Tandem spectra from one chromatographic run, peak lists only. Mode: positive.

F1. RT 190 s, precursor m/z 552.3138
very strong [>70%]: 552.3141. medium [10-30%]: 309.1665	190.1191. weak [<10%]: 520.2925	477.3032	476.3020	448.2786	447.2933	436.2616	429.2609	423.1475	418.2470	400.2927	378.1521	365.1734	364.2035	353.1922	349.1954	317.1928	303.1506	292.1841	245.0873	238.1007	193.0730	146.1162	128.0298.

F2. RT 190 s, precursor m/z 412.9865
very strong [>70%]: 412.9876	410.9876. strong [30-70%]: 355.9157	353.9183. medium [10-30%]: 354.9161. weak [<10%]: 411.3494	410.8808	409.9913	387.9070	369.9369	356.9196	356.1203	354.1200	353.8601	352.9074	348.0602	342.9114	341.9079	339.8918	338.8914	289.0182	276.0076	274.9995	261.9893	182.1180.

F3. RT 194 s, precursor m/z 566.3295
very strong [>70%]: 566.3305. medium [10-30%]: 476.2990	448.2755	309.1675. weak [<10%]: 563.6971	521.2856	520.2849	504.3349	450.2682	449.5518	447.2714	432.2576	407.2132	406.1091	368.1446	365.2022	354.1983	353.1839	350.1952	337.2010	334.1720	316.1808	310.1677	280.1518	278.1448	252.1170	251.1187	233.1572	231.1347	221.9748	206.1162	167.0611	153.1290.

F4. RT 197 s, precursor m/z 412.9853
very strong [>70%]: 412.9862	410.9858. strong [30-70%]: 355.9175	353.9187. weak [<10%]: 411.3429	410.9300	409.9967	394.9607	387.8582	367.9355	357.8960	356.9160	355.7860	354.9206	352.9135	339.9071	338.9006	312.8931	288.1131	283.1021	276.0069	273.0005	195.1195.

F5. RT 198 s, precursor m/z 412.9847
very strong [>70%]: 412.9856	410.9869. strong [30-70%]: 355.9164	353.9178. medium [10-30%]: 354.9281. weak [<10%]: 411.2003	410.0034	357.8770	356.9211	314.8934	313.8840	276.0072.

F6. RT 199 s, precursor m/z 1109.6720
very strong [>70%]: 566.3284. strong [30-70%]: 567.3300. medium [10-30%]: 568.3258	520.2870. weak [<10%]: 1097.8085	566.2582	563.2633	530.9722	521.2833	476.2931	448.2793	407.2799	365.2083	324.2365	309.1718	266.1771	252.1176	229.1648	219.1445.

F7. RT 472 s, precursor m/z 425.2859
very strong [>70%]: 425.2867. weak [<10%]: 347.2580	191.1033.

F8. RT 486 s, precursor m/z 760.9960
very strong [>70%]: 760.9869. strong [30-70%]: 758.5095	758.0090. medium [10-30%]: 759.0110	177.1094	133.0848. weak [<10%]: 758.6475	757.8469	757.5352	743.4021	639.3730	479.1742	458.3246	441.3118	422.2463	399.2681	385.2539	378.2150	377.2171	333.1855	332.1832	313.3094	300.7274	289.1538	269.2808	265.1682	254.1350	221.1388	195.1227	188.0993	178.1157	175.0959	166.0919	164.1044	155.1023	144.0757.

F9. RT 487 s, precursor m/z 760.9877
very strong [>70%]: 760.9875. medium [10-30%]: 759.0079	758.5095	758.0065	177.1113	133.0861. weak [<10%]: 759.3334	757.4706	745.3973	683.3472	562.3403	441.3113	421.2346	419.2339	399.2628	377.2109	333.1894	327.1919	311.2502	303.1378	289.1568	283.1743	239.1466	221.1396	188.1063	184.0730	178.1180	171.0217	166.0869	117.0961	113.0628.

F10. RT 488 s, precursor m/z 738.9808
very strong [>70%]: 738.9738. strong [30-70%]: 736.9989	736.4948	735.9940. medium [10-30%]: 221.1367	177.1121	133.0864. weak [<10%]: 735.8608	728.4867	727.9847	727.4802	507.2690	485.3529	471.3232	459.2888	419.2252	413.2787	378.2208	377.2150	375.1986	357.3278	347.2598	334.1859	333.1839	313.3118	287.1707	283.1741	276.1509	243.1471	239.1538	188.1069	178.1132	175.0953	166.0847	134.0914	117.0884.

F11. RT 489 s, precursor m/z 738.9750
very strong [>70%]: 738.9787. strong [30-70%]: 736.4954	735.9939. medium [10-30%]: 736.9997	333.1881	177.1141	133.0844. weak [<10%]: 736.5997	735.4700	727.4728	657.3713	639.3400	487.3286	441.3230	422.2500	421.2332	383.2939	377.2108	357.3370	347.2567	334.1925	289.1614	284.1779	283.1746	225.2565	221.1391	188.1059	178.1139	144.0767	134.0889.

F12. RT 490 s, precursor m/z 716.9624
very strong [>70%]: 716.9598. strong [30-70%]: 714.4841	713.9791. medium [10-30%]: 714.9849	177.1108	133.0857. weak [<10%]: 714.5627	713.0039	705.9750	705.4650	511.3951	464.2531	421.2317	420.2348	419.2274	378.2135	377.2112	375.2018	371.2358	358.3402	357.3354	334.1707	333.1882	331.1787	327.1972	313.3105	295.7102	289.1563	283.1753	221.1369	188.1051	166.0900	144.0770	117.0893	102.0672.

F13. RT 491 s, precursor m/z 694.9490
very strong [>70%]: 694.9477. strong [30-70%]: 692.4700	691.9688. medium [10-30%]: 692.9734	177.1124	133.0851. weak [<10%]: 684.4562	683.9629	683.4532	682.9928	488.3330	417.2569	397.7478	377.2112	375.1993	333.1849	313.3118	289.1581	283.1726	265.1614	239.1453	232.1301	221.1361	195.1245	188.0993	166.0871	161.1143	144.0755	124.0833	122.0640	117.0888.

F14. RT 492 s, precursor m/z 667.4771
very strong [>70%]: 667.4781	133.0854. strong [30-70%]: 658.9572	377.2120	177.1106. medium [10-30%]: 661.9448	661.4424	659.4640	546.8223	501.3388	333.1839	313.3143	309.1962	283.1730	221.1373	166.0899	155.0970	146.0928	144.0738	131.0685	117.0895. weak [<10%]: 515.3610	458.3148	375.1996	315.3044	311.2017	186.1151	175.0957	141.1616	124.0810.

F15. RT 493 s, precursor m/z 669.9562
very strong [>70%]: 669.9564. strong [30-70%]: 667.9799	667.4780	133.0849. medium [10-30%]: 177.1113. weak [<10%]: 662.4466	661.9425	661.4413	659.4659	658.9632	657.3644	560.3470	501.3447	421.2386	377.2140	333.1870	313.3076	309.1904	289.1606	283.1729	265.1644	243.1516	239.1478	221.1371	199.1251	188.0984	178.1157	175.0916	166.0886	144.0766	134.0898	117.0907.

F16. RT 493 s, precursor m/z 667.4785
very strong [>70%]: 667.4785. strong [30-70%]: 177.1114	133.0853. medium [10-30%]: 662.4448	661.4454	659.4725	658.9625	421.2404	377.2124	333.1889	313.3064	283.1720	225.2567	221.1381	178.1128	166.0888	155.1004	117.0905	89.0588. weak [<10%]: 659.9778	657.3680	551.3014	441.3186	331.1636	289.1603	243.1266	239.1445	175.0949	146.0922	144.0765	134.0849	97.0990.

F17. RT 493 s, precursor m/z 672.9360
very strong [>70%]: 672.9345. strong [30-70%]: 670.9582	669.9568. medium [10-30%]: 670.4556	177.1114	133.0849. weak [<10%]: 662.9535	662.4431	661.9448	661.4455	658.3787	549.3097	472.3290	457.3125	421.2385	419.2181	391.1933	377.2154	375.2046	333.1889	331.1672	327.2106	314.3202	313.3083	298.1688	283.1720	265.1602	254.1363	225.2581	221.1392	199.1217	178.1163	175.0955	166.0922	144.0772	117.0915.

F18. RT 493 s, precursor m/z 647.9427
very strong [>70%]: 647.9406. strong [30-70%]: 645.9643	645.4620	177.1111. medium [10-30%]: 639.4319	265.1598	221.1382	133.0858. weak [<10%]: 640.4338	639.9288	638.4517	637.9516	637.4556	636.9513	427.2996	421.2372	377.2147	375.1968	357.3376	333.1850	313.3108	309.1877	301.2094	289.1617	287.1784	284.1781	283.1732	225.2563	195.1230	188.1003	178.1126	164.1084	146.0929	144.0750	131.0679	117.0896.

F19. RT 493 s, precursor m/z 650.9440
very strong [>70%]: 647.9413. strong [30-70%]: 648.9449	648.4465	177.1116. medium [10-30%]: 639.4289	377.2169	221.1351	133.0865. weak [<10%]: 649.4429	647.4260	640.4292	639.9296	539.3276	415.2592	397.2470	371.2345	365.1981	357.3372	347.1868	333.1852	320.1811	313.3083	311.1703	309.1903	298.1690	289.1642	287.1729	283.1736	265.1628	243.1484	210.1189	199.1262	175.0940	166.0899	144.0773	111.1157.

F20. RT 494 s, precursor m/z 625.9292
very strong [>70%]: 625.9297. strong [30-70%]: 623.4517	177.1119	133.0851. medium [10-30%]: 623.9565	617.9199	617.4193	615.9431	615.4395	614.9327	221.1388. weak [<10%]: 623.2936	616.4438	613.3406	505.2841	427.2990	410.2912	388.2812	377.2155	375.2005	366.2640	363.7892	357.3333	333.1809	322.2356	313.3054	309.1823	299.1655	283.1714	276.1508	239.1506	210.1190	178.1136	175.0937	117.0914.

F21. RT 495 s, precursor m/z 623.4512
very strong [>70%]: 623.4495	177.1112	133.0857. strong [30-70%]: 617.4187	615.4330	614.9322	333.1876	221.1363. medium [10-30%]: 621.4050	617.9174	615.9440	569.3101	471.3309	457.3111	429.2719	427.3014	393.2097	388.2851	377.2143	357.3340	341.7759	283.1734	265.1640	243.1234	239.1499	225.2550	219.1234	210.1105	199.0907	144.0770	134.0891.

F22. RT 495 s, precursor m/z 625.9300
very strong [>70%]: 625.9296. strong [30-70%]: 623.9522. medium [10-30%]: 623.4506	617.9198	617.4139	615.4397	614.9363	377.2116	177.1130	133.0867. weak [<10%]: 618.4157	615.9444	613.3371	505.2881	421.2419	419.2248	375.1965	366.2654	333.1884	320.1780	313.3088	283.1711	265.1654	239.1485	232.1291	221.1367	210.1165	188.1028	166.0896	144.0746	131.0711	117.0908.

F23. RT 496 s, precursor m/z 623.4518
very strong [>70%]: 623.4511	177.1110	133.0852. strong [30-70%]: 617.4135	615.4398	614.9407. medium [10-30%]: 618.4224	617.9153	616.4377	615.9381	614.3453	569.3179	503.3052	471.3307	463.2455	419.2197	377.2140	363.7836	347.1746	333.1888	331.1683	313.3059	295.6881	289.1609	287.1468	283.1739	276.1506	222.1385	221.1369	188.1073	166.0897	144.0775	135.1018	117.0901. weak [<10%]: 443.3038	97.0989.

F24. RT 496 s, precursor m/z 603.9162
very strong [>70%]: 603.9171. strong [30-70%]: 221.1373	177.1118. medium [10-30%]: 601.9436	601.4363	595.4052	593.4280	419.3820	377.2113	357.3301	333.1850	313.3102	283.1741	225.2538	166.0915	134.0888	133.0853. weak [<10%]: 595.8966	593.9240	592.9256	569.3004	547.3331	525.2938	483.2794	391.1982	314.3136	309.1904	289.1685	254.1458	243.1472	222.1417	199.1239	178.1148	175.0987.

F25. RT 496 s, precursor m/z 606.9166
very strong [>70%]: 603.9158. strong [30-70%]: 604.9175	604.4185	177.1117	133.0854. medium [10-30%]: 605.4111	596.9130	595.9039	595.4004	377.2124	333.1934	314.3101	313.3096	289.1581	276.1572	243.1486	221.1354	199.1230	166.0878	144.0771	141.1577	117.0893. weak [<10%]: 596.3932	570.2977	485.2899	483.2769	385.2559	378.2173	283.1722	265.1635	178.1133	164.1050.

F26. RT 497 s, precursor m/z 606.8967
very strong [>70%]: 606.8970. strong [30-70%]: 603.9152. medium [10-30%]: 604.9197	604.4181. weak [<10%]: 603.3827	596.4071	595.9104	595.4067	529.3759	507.3038	494.2963	457.3150	421.2383	420.2260	410.2849	377.2137	366.2654	347.1890	344.2546	333.1885	313.3110	287.1424	283.1772	276.1563	265.1667	243.1478	232.1278	188.0987	177.1113	144.0777	133.0860.

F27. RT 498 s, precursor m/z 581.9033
very strong [>70%]: 581.9025. strong [30-70%]: 573.3915	177.1107. medium [10-30%]: 579.9250	579.4257	573.8911	571.4140	570.9103	313.3062	283.1740	133.0857. weak [<10%]: 574.3960	571.9171	569.3108	525.2859	461.7582	461.2668	421.2409	377.2169	333.1869	300.2256	298.1693	289.1615	276.1526	265.1632	254.1368	232.1270	221.1362	195.1232	161.1156	124.0803.

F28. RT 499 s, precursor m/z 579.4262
very strong [>70%]: 579.4246	570.9124	177.1119	133.0851. strong [30-70%]: 573.8893	573.3881	571.9128	571.4132	377.2151	239.1497. medium [10-30%]: 574.4019	569.3132	461.2609	458.7840	421.2399	378.2093	366.2647	357.3370	357.3073	349.1803	333.1835	317.7070	313.3090	283.1708	266.1670	232.1243	222.1397	221.1352	178.1159	175.1015	146.0940	141.1615	131.0680.

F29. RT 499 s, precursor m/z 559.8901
very strong [>70%]: 559.8885. strong [30-70%]: 557.4094	551.8724	551.3724	177.1120	133.0863. medium [10-30%]: 557.9124	552.3771	549.3989	548.9033	525.2901	515.3484	439.7572	401.2392	377.2169	357.3326	333.1863	313.3076	305.1611	298.1656	261.1292	254.1462	239.1477	232.1292	222.1392	221.1361	199.1226	134.0883.

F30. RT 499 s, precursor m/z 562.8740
very strong [>70%]: 562.8710. medium [10-30%]: 560.3887	559.8893	551.8790	177.1119	133.0852. weak [<10%]: 560.8903	552.8633	551.3745	543.3887	526.2955	499.3533	439.2538	421.2337	419.2216	378.2137	377.2190	357.3368	313.3084	289.1592	254.1428	243.1529	239.1487	221.1373	210.1186	188.1041	166.0907	111.1180.

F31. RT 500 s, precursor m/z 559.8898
very strong [>70%]: 559.8883. strong [30-70%]: 551.8779	551.3737	177.1113	133.0854. medium [10-30%]: 557.9160	557.4088	552.3836	549.3991	548.8981	377.2122	357.3340	313.3055	254.1404	243.1489	221.1369	199.1223	188.1019	161.1147. weak [<10%]: 549.8988	437.2768	419.2210	344.2540	341.7746	333.1881	322.7420	289.1599	276.1569	232.1280	210.1121	117.0907.

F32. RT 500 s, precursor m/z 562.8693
very strong [>70%]: 562.8698. strong [30-70%]: 560.3891. medium [10-30%]: 559.8875	551.8782	551.3734	177.1101	166.0901	133.0868. weak [<10%]: 560.8947	552.8782	552.3756	439.2478	422.2364	421.2428	419.2247	377.2131	347.1646	305.1614	276.1572	269.2815	254.1381	232.1294	221.1351	210.1144	188.1006	178.1190	175.0963	127.1492.

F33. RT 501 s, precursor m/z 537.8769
very strong [>70%]: 537.8727	535.2676	529.3627	177.1123	133.0857. strong [30-70%]: 536.2734	527.8953	526.8885	314.3085	283.1739	221.1385	175.0981. medium [10-30%]: 535.3970	530.8699	530.7093	529.8633	527.3926	525.2839	507.2762	506.2369	479.2411	421.2392	417.2365	388.2652	377.2041	309.1870	298.1683	270.2957	265.1630	239.1543	232.1301	222.1446	161.1151.

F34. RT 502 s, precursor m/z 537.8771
very strong [>70%]: 537.8771	529.3632. strong [30-70%]: 529.8659	417.2381	177.1107	133.0850. medium [10-30%]: 536.2723	535.3983	535.2692	527.8901	527.3864	526.8871	525.2817	421.2397	417.7405	357.3367	333.1848	331.1709	313.3093	276.1496	239.1446	232.1281	221.1361	210.1111	188.0981	134.0896. weak [<10%]: 535.9022	530.8681	501.3401	463.2493	377.2150	298.1672	289.1577	254.1397	199.0933	144.0811.

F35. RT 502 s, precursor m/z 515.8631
very strong [>70%]: 515.8649	507.8515	507.3495	221.1360	177.1102	133.0848. strong [30-70%]: 395.2200	377.2100	333.1908	276.1550	210.1190	178.1201	166.0896	155.0951. medium [10-30%]: 505.3680	504.8695	422.2381	317.6996	313.3115	298.1685	289.1626	283.1754	269.2873	254.1353	237.1308	175.0965	133.0648	117.0899.

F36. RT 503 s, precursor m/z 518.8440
very strong [>70%]: 518.8446. strong [30-70%]: 516.3327	507.8560	507.3543	177.1102	133.0871. medium [10-30%]: 517.3382	516.8694	515.8660	421.2420	395.7307	378.2142	377.2224	375.2076	344.7539	344.2549	333.1882	309.2032	221.1406	219.1224	210.1122	199.1400	178.1174. weak [<10%]: 419.2320	410.7896	133.0465.

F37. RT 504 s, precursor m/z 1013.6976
very strong [>70%]: 1013.6982. medium [10-30%]: 1009.7535	133.0868. weak [<10%]: 1011.7523	1010.8099	1010.7373	1010.5333	416.2607	225.2653	159.1000.

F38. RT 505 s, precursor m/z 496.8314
very strong [>70%]: 496.8309	177.1104. strong [30-70%]: 493.8443	485.8471	373.2175	333.1906	313.3022	133.0883. medium [10-30%]: 494.8464	494.5699	494.3586	485.3434	482.2639	481.2655	441.3270	419.2250	401.2553	400.2029	377.2091	351.6879	309.1914	283.1811	256.1969	225.2604	221.1378	219.1227	188.0999	178.1124	166.0880	117.0908.

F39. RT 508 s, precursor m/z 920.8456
very strong [>70%]: 920.8434. medium [10-30%]: 131.0902. weak [<10%]: 617.3097	312.3096	177.1482	133.1091	133.0900.

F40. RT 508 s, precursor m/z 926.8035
very strong [>70%]: 926.8035. strong [30-70%]: 923.1794. medium [10-30%]: 924.1942	922.8619	922.1660	790.1372. weak [<10%]: 318.9770.

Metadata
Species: Alcyonacea (coral)
Instrument: maXis 4G
Preparation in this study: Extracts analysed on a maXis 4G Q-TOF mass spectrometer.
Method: maXis 4G, LC-MS/MS
Material: coral extract
Title: SIO coral
MassIVE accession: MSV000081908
